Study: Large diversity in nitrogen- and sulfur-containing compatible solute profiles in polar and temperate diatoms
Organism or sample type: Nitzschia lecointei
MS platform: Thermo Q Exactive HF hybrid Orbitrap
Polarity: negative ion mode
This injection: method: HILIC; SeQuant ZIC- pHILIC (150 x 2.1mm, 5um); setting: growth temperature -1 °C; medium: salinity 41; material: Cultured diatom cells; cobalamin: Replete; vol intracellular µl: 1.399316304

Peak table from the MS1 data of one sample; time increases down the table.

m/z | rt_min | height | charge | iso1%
86.024 | 19.53 | 5.6e5 | - | -
90.009 | 19.53 | 5.4e5 | - | -
121.040 | 19.53 | 5.3e5 | - | -
162.067 | 19.53 | 5.2e5 | - | -
111.019 | 19.53 | 4.4e5 | - | -
93.008 | 19.53 | 4.2e5 | - | -
187.062 | 19.53 | 4.2e5 | - | -
114.019 | 19.53 | 4.2e5 | - | -
96.008 | 19.53 | 4.1e5 | - | -
138.066 | 19.53 | 3.9e5 | - | -
137.035 | 19.53 | 3.8e5 | - | -
189.078 | 19.53 | 3.7e5 | - | -
140.046 | 19.53 | 3.7e5 | - | -
202.073 | 19.53 | 3.6e5 | - | -
152.046 | 19.53 | 3.4e5 | - | -
166.061 | 19.53 | 3.4e5 | - | -
113.035 | 19.53 | 3.1e5 | - | -
150.030 | 19.53 | 3.1e5 | - | -
177.078 | 19.53 | 3.0e5 | - | -
116.024 | 19.53 | 2.9e5 | - | -
190.073 | 19.53 | 2.7e5 | - | -
89.013 | 19.53 | 2.6e5 | - | -
123.019 | 19.53 | 2.4e5 | - | -
146.035 | 19.53 | 2.3e5 | - | -
146.071 | 19.53 | 2.2e5 | - | -
117.019 | 19.53 | 2.2e5 | - | -
139.050 | 19.53 | 2.2e5 | - | -
134.071 | 19.53 | 2.2e5 | - | -
216.089 | 19.53 | 2.1e5 | - | -
72.992 | 19.53 | 2.1e5 | - | -
173.082 | 19.53 | 2.0e5 | - | -
84.008 | 19.53 | 1.9e5 | - | -
174.067 | 19.53 | 1.9e5 | - | -
120.019 | 19.53 | 1.8e5 | - | -
210.078 | 19.53 | 1.7e5 | - | -
72.008 | 19.53 | 1.5e5 | - | -
112.039 | 19.53 | 1.5e5 | - | -
228.089 | 19.55 | 1.7e5 | - | -
119.060 | 19.55 | 1.1e5 | - | -
227.421 | 19.57 | 2.2e5 | - | -
60.973 | 19.57 | 1.4e5 | - | -
115.075 | 19.57 | 1.1e5 | - | -
61.115 | 19.58 | 6.0e5 | - | -
60.869 | 19.58 | 5.9e5 | - | -
61.004 | 19.63 | 1.7e5 | - | -
188.954 | 19.64 | 1.4e5 | - | -
61.027 | 19.66 | 2.9e5 | - | -
256.947 | 19.66 | 1.2e5 | - | -
99.008 | 19.66 | 1.0e5 | - | -
61.017 | 19.67 | 5.5e5 | - | -
227.424 | 19.67 | 2.1e5 | - | -
114.935 | 19.67 | 1.1e5 | - | -
60.869 | 19.69 | 4.4e5 | - | -
128.034 | 19.69 | 1.5e5 | - | -
112.039 | 19.69 | 1.2e5 | - | -
191.975 | 19.69 | 1.1e5 | - | -
61.017 | 19.70 | 5.3e5 | - | -
60.979 | 19.70 | 2.5e5 | - | -
133.059 | 19.70 | 1.2e5 | - | -
143.107 | 19.72 | 1.5e5 | - | -
73.028 | 19.72 | 1.3e5 | - | -
114.055 | 19.72 | 1.0e5 | - | -
184.062 | 19.74 | 1.8e5 | - | -
69.008 | 19.75 | 1.7e5 | - | -
139.050 | 19.75 | 1.6e5 | - | -
115.075 | 19.75 | 1.3e5 | - | -
161.082 | 19.75 | 9.7e4 | - | -
89.023 | 19.77 | 1.5e5 | - | -
101.035 | 19.78 | 1.0e5 | - | -
185.083 | 19.78 | 9.6e4 | - | -
60.957 | 19.81 | 2.5e5 | - | -
165.040 | 19.81 | 9.3e4 | - | -
111.008 | 19.83 | 1.1e5 | - | -
66.009 | 19.85 | 5.6e5 | - | -
95.024 | 19.85 | 4.5e5 | - | -
111.055 | 19.85 | 4.2e5 | - | -
174.067 | 19.85 | 1.8e5 | - | -
123.019 | 19.85 | 1.6e5 | - | -
60.957 | 19.86 | 3.4e5 | - | -
121.028 | 19.86 | 1.7e5 | - | -
89.013 | 19.88 | 2.2e5 | - | -
99.008 | 19.89 | 1.0e5 | - | -
214.933 | 19.89 | 9.0e4 | - | -
61.004 | 19.91 | 3.0e5 | - | -
192.972 | 19.91 | 1.2e5 | - | -
90.009 | 19.92 | 5.0e5 | - | -
172.062 | 19.92 | 3.0e5 | - | -
210.078 | 19.92 | 1.7e5 | - | -
141.001 | 19.94 | 1.6e5 | - | -
138.030 | 19.97 | 1.7e5 | - | -
112.985 | 19.97 | 1.2e5 | - | -
60.967 | 20.00 | 4.9e5 | - | -
110.043 | 20.00 | 1.5e5 | - | -
96.969 | 20.00 | 1.1e5 | - | -
115.003 | 20.00 | 9.1e4 | - | -
110.024 | 20.02 | 1.1e5 | - | -
176.932 | 20.02 | 9.7e4 | - | -
79.029 | 20.02 | 9.7e4 | - | -
66.009 | 20.03 | 6.9e5 | - | -
188.954 | 20.03 | 1.9e5 | - | -
98.035 | 20.03 | 1.4e5 | - | -
67.029 | 20.05 | 1.9e5 | - | -
60.869 | 20.08 | 4.1e5 | - | -
214.081 | 20.10 | 1.8e5 | - | -
89.023 | 20.10 | 1.2e5 | - | -
123.901 | 20.10 | 8.2e4 | - | -
82.029 | 20.11 | 6.9e5 | - | -
108.019 | 20.11 | 3.7e5 | - | -
156.942 | 20.11 | 2.2e5 | - | -
179.057 | 20.11 | 1.5e5 | - | -
192.972 | 20.11 | 1.4e5 | - | -
133.059 | 20.11 | 1.4e5 | - | -
111.008 | 20.11 | 8.8e4 | - | -
61.115 | 20.13 | 5.1e5 | - | -
110.035 | 20.13 | 4.9e5 | - | -
127.050 | 20.13 | 1.6e5 | - | -
117.018 | 20.15 | 1.7e5 | - | -
161.082 | 20.15 | 1.1e5 | - | -
213.074 | 20.16 | 1.8e5 | - | -
164.082 | 20.16 | 1.2e5 | - | -
159.030 | 20.16 | 1.1e5 | - | -
107.037 | 20.18 | 1.4e5 | - | -
115.075 | 20.18 | 1.1e5 | - | -
60.974 | 20.19 | 1.8e5 | - | -
60.957 | 20.21 | 3.0e5 | - | -
228.089 | 20.21 | 1.4e5 | - | -
110.024 | 20.22 | 1.8e5 | - | -
101.060 | 20.22 | 1.3e5 | - | -
120.019 | 20.22 | 1.3e5 | - | -
160.062 | 20.22 | 1.0e5 | - | -
178.062 | 20.24 | 1.5e5 | - | -
337.907 | 20.24 | 9.4e4 | - | -
280.906 | 20.25 | 1.3e5 | - | -
114.935 | 20.25 | 9.3e4 | - | -
110.043 | 20.27 | 1.3e5 | - | -
61.017 | 20.29 | 4.6e5 | - | -
136.939 | 20.29 | 1.7e5 | - | -
131.082 | 20.29 | 1.2e5 | - | -
180.958 | 20.32 | 2.2e5 | - | -
191.975 | 20.32 | 1.5e5 | - | -
73.028 | 20.32 | 1.4e5 | - | -
61.010 | 20.33 | 1.9e5 | - | -
141.001 | 20.33 | 1.5e5 | - | -
118.941 | 20.35 | 1.3e5 | - | -
191.057 | 20.36 | 1.3e5 | - | -
114.935 | 20.36 | 1.3e5 | - | -
148.961 | 20.39 | 4.7e5 | - | -
60.979 | 20.39 | 2.7e5 | - | -
87.019 | 20.39 | 1.8e5 | - | -
142.040 | 20.39 | 1.2e5 | - | -
61.115 | 20.41 | 4.5e5 | - | -
115.003 | 20.41 | 1.1e5 | - | -
60.869 | 20.43 | 4.5e5 | - | -
69.008 | 20.43 | 2.7e5 | - | -
108.056 | 20.43 | 1.8e5 | - | -
178.062 | 20.43 | 1.1e5 | - | -
132.983 | 20.44 | 6.6e5 | - | -
61.010 | 20.44 | 1.9e5 | - | -
143.107 | 20.44 | 1.3e5 | - | -
99.008 | 20.44 | 1.3e5 | - | -
100.039 | 20.46 | 1.6e5 | - | -
204.089 | 20.46 | 1.5e5 | - | -
89.023 | 20.46 | 1.4e5 | - | -
176.046 | 20.46 | 1.3e5 | - | -
101.035 | 20.46 | 1.3e5 | - | -
165.019 | 20.46 | 1.3e5 | - | -
91.021 | 20.46 | 1.1e5 | - | -
82.029 | 20.47 | 7.2e5 | - | -
66.009 | 20.47 | 6.3e5 | - | -
108.019 | 20.47 | 5.3e5 | - | -
76.003 | 20.47 | 2.4e5 | - | -
127.050 | 20.47 | 1.3e5 | - | -
191.093 | 20.49 | 1.4e5 | - | -
161.083 | 20.49 | 9.4e4 | - | -
141.001 | 20.50 | 1.4e5 | - | -
146.071 | 20.54 | 2.6e5 | - | -
172.062 | 20.54 | 2.4e5 | - | -
228.089 | 20.54 | 1.8e5 | - | -
210.078 | 20.54 | 1.8e5 | - | -
193.073 | 20.54 | 1.8e5 | - | -
205.073 | 20.54 | 1.7e5 | - | -
156.056 | 20.54 | 1.4e5 | - | -
169.051 | 20.54 | 1.3e5 | - | -
184.062 | 20.55 | 1.5e5 | - | -
256.947 | 20.55 | 1.1e5 | - | -
135.019 | 20.55 | 9.9e4 | - | -
61.017 | 20.57 | 6.8e5 | - | -
115.039 | 20.57 | 1.8e5 | - | -
133.059 | 20.57 | 1.3e5 | - | -
60.973 | 20.58 | 2.0e5 | - | -
113.023 | 20.58 | 9.7e4 | - | -
249.970 | 20.61 | 8.9e4 | - | -
60.869 | 20.63 | 3.9e5 | - | -
191.975 | 20.63 | 1.5e5 | - | -
192.972 | 20.63 | 1.3e5 | - | -
280.906 | 20.63 | 9.9e4 | - | -
183.067 | 20.64 | 1.3e5 | - | -
101.060 | 20.66 | 1.6e5 | - | -
88.003 | 20.66 | 1.0e5 | - | -
238.949 | 20.68 | 2.4e5 | - | -
213.074 | 20.69 | 2.2e5 | - | -
123.055 | 20.71 | 7.3e5 | - | -
175.062 | 20.71 | 7.1e5 | - | -
108.019 | 20.71 | 7.1e5 | - | -
82.040 | 20.71 | 7.0e5 | - | -
99.019 | 20.71 | 7.0e5 | - | -
133.051 | 20.71 | 7.0e5 | - | -
97.040 | 20.71 | 6.5e5 | - | -
159.067 | 20.71 | 6.4e5 | - | -
86.024 | 20.71 | 6.4e5 | - | -
121.040 | 20.71 | 6.3e5 | - | -
124.051 | 20.71 | 6.3e5 | - | -
90.009 | 20.71 | 6.0e5 | - | -
93.008 | 20.71 | 5.9e5 | - | -
162.067 | 20.71 | 5.6e5 | - | -
111.019 | 20.71 | 5.5e5 | - | -
125.035 | 20.71 | 5.0e5 | - | -
147.067 | 20.71 | 5.0e5 | - | -
69.008 | 20.71 | 4.9e5 | - | -
138.066 | 20.71 | 4.8e5 | - | -
189.078 | 20.71 | 4.5e5 | - | -
152.046 | 20.71 | 4.5e5 | - | -
186.078 | 20.71 | 4.4e5 | - | -
177.078 | 20.71 | 4.1e5 | - | -
67.029 | 20.71 | 4.1e5 | - | -
140.046 | 20.71 | 4.0e5 | - | -
187.062 | 20.71 | 3.9e5 | - | -
138.030 | 20.71 | 3.4e5 | - | -
116.024 | 20.71 | 3.3e5 | - | -
173.083 | 20.71 | 3.3e5 | - | -
119.024 | 20.71 | 3.2e5 | - | -
123.019 | 20.71 | 3.2e5 | - | -
94.029 | 20.71 | 3.1e5 | - | -
144.056 | 20.71 | 3.0e5 | - | -
198.078 | 20.71 | 3.0e5 | - | -
117.019 | 20.71 | 2.9e5 | - | -
94.004 | 20.71 | 2.8e5 | - | -
96.056 | 20.71 | 2.7e5 | - | -
84.019 | 20.71 | 2.6e5 | - | -
134.071 | 20.71 | 2.6e5 | - | -
139.050 | 20.71 | 2.5e5 | - | -
89.013 | 20.71 | 2.3e5 | - | -
108.056 | 20.71 | 2.3e5 | - | -
110.024 | 20.71 | 2.3e5 | - | -
201.078 | 20.71 | 2.2e5 | - | -
188.057 | 20.71 | 2.2e5 | - | -
165.078 | 20.71 | 2.2e5 | - | -
98.035 | 20.71 | 2.1e5 | - | -
178.062 | 20.71 | 2.1e5 | - | -
191.057 | 20.71 | 2.0e5 | - | -
112.039 | 20.71 | 1.9e5 | - | -
84.008 | 20.71 | 1.8e5 | - | -
174.067 | 20.71 | 1.8e5 | - | -
179.057 | 20.71 | 1.8e5 | - | -
184.062 | 20.71 | 1.7e5 | - | -
164.082 | 20.71 | 1.5e5 | - | -
147.030 | 20.71 | 1.4e5 | - | -
114.055 | 20.71 | 1.3e5 | - | -
135.019 | 20.71 | 1.3e5 | - | -
99.008 | 20.71 | 1.2e5 | - | -
111.008 | 20.71 | 1.1e5 | - | -
60.957 | 20.72 | 3.0e5 | - | -
149.046 | 20.74 | 4.1e5 | - | -
133.040 | 20.74 | 3.5e5 | - | -
228.089 | 20.74 | 1.9e5 | - | -
115.075 | 20.74 | 1.5e5 | - | -
225.089 | 20.74 | 1.4e5 | - | -
185.083 | 20.74 | 1.2e5 | - | -
61.027 | 20.78 | 2.8e5 | - | -
60.957 | 20.78 | 2.2e5 | - | -
227.417 | 20.78 | 2.1e5 | - | -
91.021 | 20.80 | 1.2e5 | - | -
60.978 | 20.82 | 1.9e5 | - | -
157.051 | 20.83 | 6.2e5 | - | -
90.009 | 20.83 | 4.9e5 | - | -
161.046 | 20.83 | 3.9e5 | - | -
61.027 | 20.83 | 2.8e5 | - | -
150.030 | 20.83 | 2.4e5 | - | -
216.089 | 20.83 | 2.1e5 | - | -
110.024 | 20.83 | 1.8e5 | - | -
114.055 | 20.83 | 1.1e5 | - | -
146.035 | 20.85 | 3.0e5 | - | -
206.952 | 20.88 | 2.7e5 | - | -
60.973 | 20.89 | 1.8e5 | - | -
174.974 | 20.91 | 1.2e5 | - | -
61.004 | 20.92 | 2.4e5 | - | -
265.910 | 20.92 | 1.0e5 | - | -
96.969 | 20.94 | 1.5e5 | - | -
94.992 | 20.97 | 1.5e5 | - | -
143.107 | 20.97 | 1.1e5 | - | -
100.039 | 20.99 | 1.5e5 | - | -
166.054 | 20.99 | 1.2e5 | - | -
121.028 | 20.99 | 1.2e5 | - | -
171.067 | 21.00 | 6.5e5 | - | -
190.073 | 21.00 | 2.8e5 | - | -
201.078 | 21.00 | 2.6e5 | - | -
133.059 | 21.00 | 1.8e5 | - | -
228.089 | 21.00 | 1.8e5 | - | -
108.056 | 21.00 | 1.5e5 | - | -
115.003 | 21.00 | 1.3e5 | - | -
61.036 | 21.02 | 3.0e5 | - | -
172.976 | 21.03 | 3.1e5 | - | -
272.925 | 21.05 | 1.8e5 | - | -
193.073 | 21.05 | 1.5e5 | - | -
60.979 | 21.06 | 2.7e5 | - | -
60.957 | 21.08 | 2.7e5 | - | -
134.071 | 21.08 | 2.1e5 | - | -
135.055 | 21.08 | 2.0e5 | - | -
119.060 | 21.08 | 1.7e5 | - | -
98.035 | 21.08 | 1.3e5 | - | -
60.973 | 21.10 | 1.7e5 | - | -
108.039 | 21.10 | 1.1e5 | - | -
101.060 | 21.10 | 1.0e5 | - | -
158.008 | 21.13 | 4.8e5 | - | -
61.010 | 21.13 | 1.9e5 | - | -
123.019 | 21.13 | 1.5e5 | - | -
174.067 | 21.13 | 1.2e5 | - | -
61.115 | 21.14 | 5.4e5 | - | -
227.421 | 21.14 | 2.1e5 | - | -
89.023 | 21.14 | 1.3e5 | - | -
67.029 | 21.16 | 2.3e5 | - | -
117.018 | 21.16 | 1.9e5 | - | -
133.984 | 21.17 | 2.0e5 | - | -
61.010 | 21.19 | 1.6e5 | - | -
283.265 | 21.20 | 1.8e5 | - | -
252.914 | 21.22 | 7.7e4 | - | -
112.039 | 21.24 | 1.1e5 | - | -
60.967 | 21.25 | 6.7e5 | - | -
174.067 | 21.25 | 1.8e5 | - | -
91.021 | 21.25 | 1.6e5 | - | -
141.001 | 21.25 | 1.2e5 | - | -
256.947 | 21.25 | 1.2e5 | - | -
75.993 | 21.27 | 3.9e5 | - | -
61.027 | 21.27 | 3.2e5 | - | -
133.059 | 21.28 | 1.8e5 | - | -
99.008 | 21.30 | 1.2e5 | - | -
165.019 | 21.31 | 1.2e5 | - | -
60.947 | 21.34 | 3.8e5 | - | -
118.040 | 21.36 | 6.6e5 | - | -
157.051 | 21.36 | 5.9e5 | - | -
198.956 | 21.36 | 1.4e5 | - | -
115.075 | 21.36 | 1.1e5 | - | -
188.057 | 21.36 | 9.0e4 | - | -
84.008 | 21.38 | 1.6e5 | - | -
88.003 | 21.38 | 1.4e5 | - | -
227.416 | 21.39 | 2.1e5 | - | -
101.060 | 21.39 | 7.8e4 | - | -
136.939 | 21.41 | 1.4e5 | - | -
208.950 | 21.42 | 9.8e4 | - | -
134.981 | 21.44 | 2.3e5 | - | -
214.080 | 21.44 | 2.2e5 | - | -
107.037 | 21.45 | 1.5e5 | - | -
96.969 | 21.45 | 1.0e5 | - | -
61.115 | 21.47 | 5.9e5 | - | -
60.869 | 21.47 | 5.6e5 | - | -
61.017 | 21.47 | 5.6e5 | - | -
61.017 | 21.47 | 3.8e5 | - | -
60.957 | 21.48 | 2.6e5 | - | -
114.935 | 21.48 | 1.0e5 | - | -
